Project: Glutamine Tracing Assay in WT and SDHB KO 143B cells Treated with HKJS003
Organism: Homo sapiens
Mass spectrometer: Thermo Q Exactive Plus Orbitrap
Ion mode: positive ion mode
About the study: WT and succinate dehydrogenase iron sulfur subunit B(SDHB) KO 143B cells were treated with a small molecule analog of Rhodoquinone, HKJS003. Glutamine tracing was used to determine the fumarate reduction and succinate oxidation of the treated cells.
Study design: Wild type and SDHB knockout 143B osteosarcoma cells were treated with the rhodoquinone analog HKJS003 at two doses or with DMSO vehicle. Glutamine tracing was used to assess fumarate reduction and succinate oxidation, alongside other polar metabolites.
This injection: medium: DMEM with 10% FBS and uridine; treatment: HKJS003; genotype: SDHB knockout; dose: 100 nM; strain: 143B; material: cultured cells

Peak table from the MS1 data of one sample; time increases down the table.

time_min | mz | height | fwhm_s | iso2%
4.69 | 114.084 | 4.2e4 | 9 | -
4.69 | 349.059 | 3.8e4 | 27 | -
4.71 | 103.055 | 6.3e5 | 6 | -
4.71 | 333.177 | 2.1e5 | 13 | -
4.71 | 152.022 | 1.7e5 | 10 | -
4.71 | 91.054 | 1.7e5 | 10 | -
4.71 | 199.015 | 7.4e4 | 20 | -
4.71 | 177.075 | 6.6e4 | 9 | -
4.71 | 199.085 | 6.5e4 | 16 | -
4.71 | 320.077 | 6.0e4 | 22 | -
4.73 | 171.076 | 5.8e5 | 19 | -
4.73 | 175.087 | 2.7e5 | 13 | -
4.73 | 355.159 | 1.6e5 | 10 | -
4.73 | 345.087 | 5.6e4 | 14 | -
4.73 | 86.072 | 5.5e4 | 9 | -
4.73 | 157.076 | 5.3e4 | 6 | -
4.73 | 98.060 | 4.6e4 | 23 | -
4.73 | 424.051 | 4.4e4 | 24 | -
4.76 | 131.049 | 3.7e5 | 6 | -
4.76 | 325.154 | 2.2e5 | 10 | -
4.76 | 166.072 | 2.2e5 | 14 | -
4.76 | 375.098 | 2.0e5 | 30 | -
4.76 | 372.319 | 1.0e5 | 91 | -
4.76 | 393.206 | 9.0e4 | 58 | -
4.76 | 112.112 | 5.5e4 | 134 | -
4.76 | 140.107 | 5.3e4 | 141 | -
4.78 | 237.087 | 3.3e5 | 17 | -
4.78 | 275.075 | 2.2e5 | 20 | -
4.78 | 77.038 | 1.1e5 | 7 | -
4.78 | 291.049 | 1.1e5 | 13 | -
4.78 | 155.129 | 8.5e4 | 14 | -
4.78 | 136.087 | 7.9e4 | 46 | -
4.78 | 182.081 | 7.2e4 | 10 | -
4.81 | 120.076 | 5.0e5 | 13 | -
4.81 | 120.074 | 2.8e5 | 13 | -
4.81 | 215.139 | 2.8e5 | 20 | -
4.81 | 119.069 | 2.0e5 | 6 | -
4.81 | 221.149 | 1.2e5 | 16 | -
4.81 | 475.321 | 1.1e5 | 9 | -
4.81 | 107.061 | 8.4e4 | 147 | -
